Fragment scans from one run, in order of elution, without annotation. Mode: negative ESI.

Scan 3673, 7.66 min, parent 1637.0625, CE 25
strong (>30%): 833.5186
medium (5-30%): 255.2328 279.2336 241.0111 553.2762 857.5212 391.2238 301.2410
weak (<5%): 152.9952 833.3378

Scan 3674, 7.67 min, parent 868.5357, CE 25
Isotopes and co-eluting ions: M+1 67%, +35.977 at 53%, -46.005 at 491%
strong (>30%): 303.2327 868.5370 736.4935 253.2172
medium (5-30%): 808.5424 345.2426 450.2618 301.2291 152.9946 778.5148

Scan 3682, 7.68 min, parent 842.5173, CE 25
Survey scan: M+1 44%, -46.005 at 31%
strong (>30%): 112.9847
medium (5-30%): 319.2291 782.5344 255.2326 301.2362 480.3101 211.9918
weak (<5%): 135.9924 617.0729 585.0724

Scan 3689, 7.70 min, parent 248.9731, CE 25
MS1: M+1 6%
strong (>30%): 248.9730
weak (<5%): 112.9844

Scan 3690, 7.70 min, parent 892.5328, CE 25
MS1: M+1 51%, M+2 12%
strong (>30%): 892.5364 112.9846 760.4940 255.2330 281.2269
medium (5-30%): 325.2174 834.5226 391.2256 301.2274 327.2334

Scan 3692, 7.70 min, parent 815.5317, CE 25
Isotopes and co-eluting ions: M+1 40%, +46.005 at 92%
strong (>30%): 815.5343 279.2321
medium (5-30%): 303.2325 113.0233 75.0074 328.2368 327.2336 529.2993 284.2449 304.2362

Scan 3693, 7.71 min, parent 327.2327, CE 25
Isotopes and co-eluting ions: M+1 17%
strong (>30%): 327.2303 283.2436 301.2357
medium (5-30%): 75.0077 229.1957 78.9618

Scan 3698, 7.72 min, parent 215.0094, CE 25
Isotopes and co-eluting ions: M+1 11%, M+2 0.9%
strong (>30%): 215.0093
weak (<5%): 215.1274 214.9600

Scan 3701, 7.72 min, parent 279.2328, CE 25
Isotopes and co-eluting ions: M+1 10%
strong (>30%): 279.2328
medium (5-30%): 279.1611
weak (<5%): 279.1274 279.2012 279.2600

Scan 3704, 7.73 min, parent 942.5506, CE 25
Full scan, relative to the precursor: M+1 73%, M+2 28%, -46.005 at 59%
strong (>30%): 112.9847
medium (5-30%): 227.2762 301.2046 884.5385 663.2063 511.5276 497.7074 755.3304 504.1344

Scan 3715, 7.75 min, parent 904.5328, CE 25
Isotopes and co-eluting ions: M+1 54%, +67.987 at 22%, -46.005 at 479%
strong (>30%): 112.9846
medium (5-30%): 301.2302 836.5250
weak (<5%): 197.2433 235.0559 767.3311 265.0303

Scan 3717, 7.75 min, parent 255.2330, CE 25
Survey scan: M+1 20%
strong (>30%): 255.2324
weak (<5%): 110.9478

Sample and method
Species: Mus musculus
Mass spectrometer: Thermo Q Exactive Plus Orbitrap
Study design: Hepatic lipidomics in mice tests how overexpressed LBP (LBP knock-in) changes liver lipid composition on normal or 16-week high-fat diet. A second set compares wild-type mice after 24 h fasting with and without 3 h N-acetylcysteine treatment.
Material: liver
Treatment: 24 h fasting, no NAC
Method: negative mode, reversed phase C18
Genotype: wild type
This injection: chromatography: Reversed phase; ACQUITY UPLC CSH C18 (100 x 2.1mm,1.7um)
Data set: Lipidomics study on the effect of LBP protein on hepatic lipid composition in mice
